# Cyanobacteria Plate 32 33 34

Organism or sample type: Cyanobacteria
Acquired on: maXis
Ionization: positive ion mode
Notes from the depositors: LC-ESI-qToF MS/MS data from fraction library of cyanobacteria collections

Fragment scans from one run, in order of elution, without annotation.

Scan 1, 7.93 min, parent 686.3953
strong (>30%): 686.3952
medium (5-30%): 683.4541 172.0965 196.1325 149.0580

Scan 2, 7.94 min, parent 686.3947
strong (>30%): 686.3948
medium (5-30%): 149.0605 683.4418 234.1736 483.3143
weak (<5%): 482.2815 481.3425 581.3817 563.3524 165.0971 324.7433 653.4603 682.4424

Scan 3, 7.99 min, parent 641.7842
strong (>30%): 461.6936 460.6939 538.2380 149.0624 539.2496 638.4177 474.6948 337.1049 539.7670 461.2050
medium (5-30%): 251.1631 540.2408 475.7031 147.0737

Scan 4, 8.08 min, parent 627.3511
strong (>30%): 627.3503
medium (5-30%): 327.2248 538.2541 217.0454
weak (<5%): 625.2640 305.2557 201.0491 475.2949 521.2664 261.0710 172.0961 233.1891 369.3037 419.2553 287.2416

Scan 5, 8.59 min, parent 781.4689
strong (>30%): 781.4676
medium (5-30%): 509.2621 273.1460

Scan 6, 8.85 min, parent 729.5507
strong (>30%): 729.5483
weak (<5%): 729.6762

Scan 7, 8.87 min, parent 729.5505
strong (>30%): 729.5499
weak (<5%): 729.4630

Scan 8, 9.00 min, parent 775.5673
strong (>30%): 200.1640
medium (5-30%): 775.5654 201.1654 156.1392 233.1929 759.5341 341.2695
weak (<5%): 144.1035 202.1760 111.0431 572.3905

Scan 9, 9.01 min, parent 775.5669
strong (>30%): 200.1649
medium (5-30%): 775.5660 201.1679 156.1368 758.5392
weak (<5%): 760.5487

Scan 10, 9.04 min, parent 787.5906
strong (>30%): 787.5930
medium (5-30%): 129.0520 785.4830
weak (<5%): 215.1279 341.2715 645.2444

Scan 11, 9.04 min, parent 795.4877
strong (>30%): 795.4882
medium (5-30%): 313.2722
weak (<5%): 327.2339 793.5002

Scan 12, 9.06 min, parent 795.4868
strong (>30%): 795.4856
medium (5-30%): 313.2734
weak (<5%): 196.1299 793.4342 729.5576 523.2930
